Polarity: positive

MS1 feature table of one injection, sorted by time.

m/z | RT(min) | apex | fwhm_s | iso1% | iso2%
639.659 | 3.06 | 9.5e3 | 2 | 96 | -
527.053 | 3.06 | 5.0e3 | 2 | - | -
652.645 | 3.06 | 4.2e3 | 2 | - | -
643.315 | 3.06 | 7.5e3 | 2 | 43 | -
607.313 | 3.06 | 6.9e3 | 2 | 94 | -
480.750 | 3.06 | 5.6e3 | 2 | - | -
126.990 | 3.06 | 5.2e3 | 22 | - | -
514.853 | 3.06 | 4.6e3 | 2 | - | -
526.804 | 3.06 | 4.3e3 | 2 | 80 | -
514.651 | 3.06 | 3.9e3 | 2 | - | -
659.633 | 3.06 | 3.3e3 | 2 | 88 | -
593.324 | 3.06 | 3.1e3 | 2 | 61 | -
633.825 | 3.07 | 1.8e4 | 2 | 47 | -
633.575 | 3.07 | 1.3e4 | 2 | 100 | -
607.563 | 3.07 | 7.7e3 | 2 | 38 | -
551.697 | 3.07 | 6.8e3 | 1 | - | -
844.423 | 3.07 | 6.7e3 | 2 | 146 | -
551.896 | 3.07 | 6.0e3 | 2 | - | -
177.954 | 3.07 | 5.5e3 | 11 | - | -
643.059 | 3.07 | 5.4e3 | 2 | 96 | -
551.498 | 3.07 | 5.1e3 | 2 | - | -
689.362 | 3.07 | 4.3e3 | 2 | - | -
515.056 | 3.07 | 3.8e3 | 2 | - | -
588.871 | 3.08 | 9.6e3 | 2 | 62 | -
176.554 | 3.08 | 5.0e3 | 84 | - | -
481.234 | 3.08 | 2.1e4 | 2 | 87 | -
536.250 | 3.08 | 7.2e3 | 3 | 97 | -
721.346 | 3.08 | 5.9e3 | 2 | 88 | -
493.887 | 3.08 | 3.9e3 | 2 | - | -
875.826 | 3.09 | 7.4e3 | 3 | - | -
556.989 | 3.09 | 6.0e3 | 2 | 96 | -
627.643 | 3.09 | 5.0e3 | 3 | 104 | -
876.115 | 3.09 | 6.4e3 | 4 | - | -
876.255 | 3.09 | 5.0e3 | 3 | - | -
551.785 | 3.09 | 4.1e3 | 2 | 71 | -
876.394 | 3.09 | 3.6e3 | 3 | - | -
539.285 | 3.09 | 3.5e3 | 3 | - | -
336.166 | 3.10 | 1.2e4 | 2 | 27 | -
558.328 | 3.10 | 7.3e3 | 2 | - | -
876.104 | 3.10 | 6.0e3 | 3 | - | -
470.529 | 3.10 | 5.9e3 | 2 | - | -
273.955 | 3.10 | 5.1e3 | 9 | - | -
326.066 | 3.10 | 4.0e3 | 2 | - | -
236.073 | 3.10 | 3.1e3 | 10 | - | -
564.301 | 3.10 | 3.1e3 | 2 | - | -
627.368 | 3.10 | 3.1e3 | 2 | - | -
218.977 | 3.10 | 4.0e3 | 3 | - | -
486.584 | 3.11 | 1.1e4 | 2 | 83 | -
651.835 | 3.11 | 5.2e3 | 3 | - | -
729.871 | 3.11 | 3.1e3 | 2 | - | -
651.324 | 3.11 | 1.9e4 | 2 | 84 | -
243.206 | 3.11 | 1.5e4 | 2 | - | -
548.049 | 3.11 | 6.5e3 | 2 | - | -
472.608 | 3.11 | 5.9e3 | 2 | 52 | -
547.800 | 3.11 | 5.4e3 | 2 | 88 | -
663.975 | 3.11 | 3.9e3 | 2 | - | -
498.486 | 3.12 | 3.9e3 | 3 | - | -
730.385 | 3.12 | 3.2e3 | 3 | - | -
500.725 | 3.12 | 1.7e4 | 2 | 49 | -
962.492 | 3.12 | 1.5e4 | 2 | 47 | -
461.754 | 3.12 | 1.5e4 | 2 | 56 | -
793.443 | 3.12 | 1.3e4 | 2 | 37 | -
503.733 | 3.12 | 1.2e4 | 2 | 53 | -
984.474 | 3.12 | 1.1e4 | 2 | 47 | -
245.372 | 3.12 | 7.5e3 | 2 | - | -
261.157 | 3.12 | 7.1e3 | 2 | - | -
978.457 | 3.12 | 6.0e3 | 2 | - | -
167.549 | 3.12 | 5.0e3 | 127 | - | -
308.174 | 3.12 | 4.7e3 | 3 | 42 | -
543.211 | 3.12 | 4.5e3 | 2 | 58 | -
416.198 | 3.12 | 4.2e3 | 2 | - | -
120.080 | 3.12 | 4.0e3 | 2 | - | -
516.695 | 3.12 | 3.1e3 | 2 | - | -
491.730 | 3.12 | 3.1e3 | 2 | 38 | -
612.314 | 3.12 | 3.1e3 | 2 | - | -
321.500 | 3.13 | 1.3e4 | 2 | 60 | -
492.740 | 3.13 | 5.7e3 | 3 | - | -
540.206 | 3.13 | 5.5e3 | 2 | 46 | -
446.258 | 3.13 | 4.6e3 | 4 | 28 | -
314.795 | 3.13 | 4.3e3 | 2 | 58 | -
489.320 | 3.13 | 4.2e3 | 3 | - | -
497.719 | 3.13 | 3.5e3 | 2 | - | -
339.477 | 3.13 | 3.5e3 | 2 | - | -
521.283 | 3.13 | 1.7e4 | 2 | 52 | -
935.980 | 3.13 | 7.3e3 | 3 | - | -
936.132 | 3.13 | 6.8e3 | 3 | - | -
499.995 | 3.13 | 6.0e3 | 2 | - | -
936.271 | 3.13 | 6.0e3 | 2 | - | -
936.418 | 3.13 | 5.4e3 | 2 | - | -
500.246 | 3.13 | 4.2e3 | 2 | - | -
449.673 | 3.13 | 3.3e3 | 2 | - | -
665.984 | 3.13 | 3.0e3 | 2 | - | -
935.843 | 3.14 | 4.5e3 | 3 | - | -
301.074 | 3.14 | 3.5e3 | 60 | - | -
273.166 | 3.14 | 1.6e4 | 3 | 13 | -
545.253 | 3.15 | 7.9e3 | 2 | 34 | -
545.006 | 3.15 | 5.9e3 | 2 | 78 | -
726.675 | 3.15 | 4.4e3 | 2 | - | -
696.430 | 3.15 | 4.3e3 | 2 | - | -
652.685 | 3.15 | 4.3e3 | 2 | 103 | -
599.999 | 3.16 | 1.8e4 | 2 | 92 | -
229.139 | 3.16 | 1.6e4 | 3 | 13 | -
450.252 | 3.16 | 1.3e4 | 2 | 53 | -
217.107 | 3.16 | 8.2e3 | 2 | - | -
459.985 | 3.16 | 5.2e3 | 2 | - | -
459.742 | 3.16 | 5.0e3 | 3 | 73 | -
173.080 | 3.16 | 4.3e3 | 3 | - | -
612.647 | 3.16 | 3.7e3 | 2 | 67 | -
450.504 | 3.16 | 1.2e4 | 2 | - | -
459.736 | 3.16 | 4.8e3 | 3 | 76 | -
459.992 | 3.16 | 4.3e3 | 3 | - | -
446.000 | 3.16 | 3.9e3 | 2 | - | -
394.195 | 3.17 | 7.7e3 | 2 | - | -
540.594 | 3.17 | 5.5e3 | 2 | 105 | -
405.700 | 3.17 | 4.5e3 | 2 | 54 | -
129.978 | 3.17 | 4.4e3 | 101 | - | -
541.258 | 3.17 | 3.4e3 | 3 | - | -
527.946 | 3.17 | 2.1e4 | 2 | 83 | -
123.040 | 3.17 | 1.3e4 | 264 | - | -
689.371 | 3.17 | 8.7e3 | 2 | 60 | -
689.867 | 3.17 | 5.8e3 | 3 | - | -
218.974 | 3.17 | 4.5e3 | 25 | - | -
405.953 | 3.17 | 4.4e3 | 3 | - | -
204.104 | 3.17 | 3.2e3 | 2 | - | -
569.274 | 3.18 | 9.8e3 | 3 | 84 | -
791.418 | 3.18 | 7.4e3 | 2 | 90 | -
241.105 | 3.19 | 1.2e4 | 2 | - | -
505.298 | 3.19 | 1.0e4 | 3 | 82 | -
477.306 | 3.19 | 7.3e3 | 3 | 50 | -
544.279 | 3.19 | 4.4e3 | 2 | - | -
120.080 | 3.19 | 3.5e3 | 3 | - | -
192.101 | 3.19 | 3.2e3 | 2 | - | -
229.142 | 3.20 | 1.3e4 | 3 | - | -
177.951 | 3.20 | 6.0e3 | 20 | - | -
282.903 | 3.20 | 3.7e3 | 6 | - | -
256.954 | 3.20 | 3.4e3 | 7 | - | -
272.936 | 3.20 | 8.1e3 | 3 | - | -
236.999 | 3.20 | 5.5e3 | 3 | - | -
574.312 | 3.20 | 4.9e3 | 1 | - | -
199.187 | 3.20 | 4.6e3 | 157 | - | -
581.326 | 3.20 | 4.6e3 | 2 | - | -
574.065 | 3.20 | 4.0e3 | 2 | - | -
626.856 | 3.21 | 7.0e3 | 2 | - | -
524.612 | 3.21 | 4.9e3 | 1 | 51 | -
430.241 | 3.21 | 9.9e3 | 2 | 29 | -
255.010 | 3.22 | 3.6e3 | 8 | - | -
255.945 | 3.22 | 1.3e4 | 12 | - | -
188.069 | 3.22 | 5.1e3 | 5 | - | -
273.955 | 3.22 | 4.8e3 | 5 | - | -
272.933 | 3.23 | 8.3e3 | 11 | - | -
614.991 | 3.23 | 3.7e3 | 2 | 115 | -
840.947 | 3.23 | 9.6e3 | 2 | 87 | -
738.898 | 3.23 | 9.1e3 | 3 | 77 | -
576.324 | 3.23 | 8.8e3 | 2 | - | -
573.619 | 3.23 | 8.2e3 | 3 | 93 | -
430.467 | 3.23 | 7.2e3 | 2 | 48 | -
576.071 | 3.23 | 7.2e3 | 2 | 107 | -
689.899 | 3.23 | 5.5e3 | 2 | 80 | -
168.024 | 3.23 | 3.8e3 | 203 | - | -
431.708 | 3.24 | 9.7e3 | 2 | 49 | -
738.904 | 3.24 | 8.5e3 | 2 | 82 | -
791.420 | 3.24 | 7.6e3 | 2 | 56 | -
633.540 | 3.24 | 6.8e3 | 2 | - | -
791.668 | 3.24 | 6.7e3 | 2 | - | -
430.721 | 3.24 | 6.2e3 | 2 | - | -
791.165 | 3.24 | 4.2e3 | 2 | - | -
265.223 | 3.24 | 3.3e3 | 2 | - | -
626.835 | 3.24 | 1.2e4 | 2 | 40 | -
633.144 | 3.24 | 3.2e3 | 3 | - | -
645.343 | 3.25 | 1.9e4 | 3 | 107 | -
860.119 | 3.25 | 1.0e4 | 2 | 140 | -
646.094 | 3.25 | 1.0e4 | 2 | - | -
655.080 | 3.25 | 9.2e3 | 2 | 43 | -
626.588 | 3.25 | 8.1e3 | 2 | 101 | -
654.830 | 3.25 | 7.5e3 | 2 | 105 | -
231.907 | 3.25 | 6.4e3 | 13 | - | -
524.469 | 3.25 | 4.9e3 | 2 | - | -
802.087 | 3.25 | 4.2e3 | 2 | 128 | -
524.267 | 3.25 | 6.1e3 | 2 | - | -
872.769 | 3.25 | 3.9e3 | 2 | 140 | -
427.884 | 3.26 | 1.3e4 | 2 | 54 | -
633.340 | 3.26 | 1.0e4 | 3 | 53 | -
641.325 | 3.26 | 9.7e3 | 3 | - | -
680.101 | 3.26 | 4.3e3 | 3 | - | -
680.240 | 3.26 | 3.8e3 | 3 | - | -
679.961 | 3.26 | 3.7e3 | 2 | - | -
641.819 | 3.26 | 6.4e3 | 2 | 39 | -
563.806 | 3.26 | 3.6e3 | 2 | 76 | -
259.203 | 3.27 | 2.2e4 | 3 | 15 | -
203.063 | 3.27 | 1.1e4 | 4 | 16 | -
548.260 | 3.27 | 6.2e3 | 2 | 78 | -
683.015 | 3.27 | 4.2e3 | 2 | 110 | -
733.070 | 3.27 | 4.2e3 | 3 | 101 | -
666.346 | 3.27 | 1.3e4 | 2 | 79 | -
567.296 | 3.27 | 1.1e4 | 2 | 54 | -
548.509 | 3.27 | 6.5e3 | 2 | - | -
730.674 | 3.27 | 5.2e3 | 2 | 125 | -
391.183 | 3.27 | 3.5e3 | 3 | - | -
237.002 | 3.28 | 5.4e3 | 3 | - | -
457.216 | 3.28 | 3.7e3 | 2 | - | -
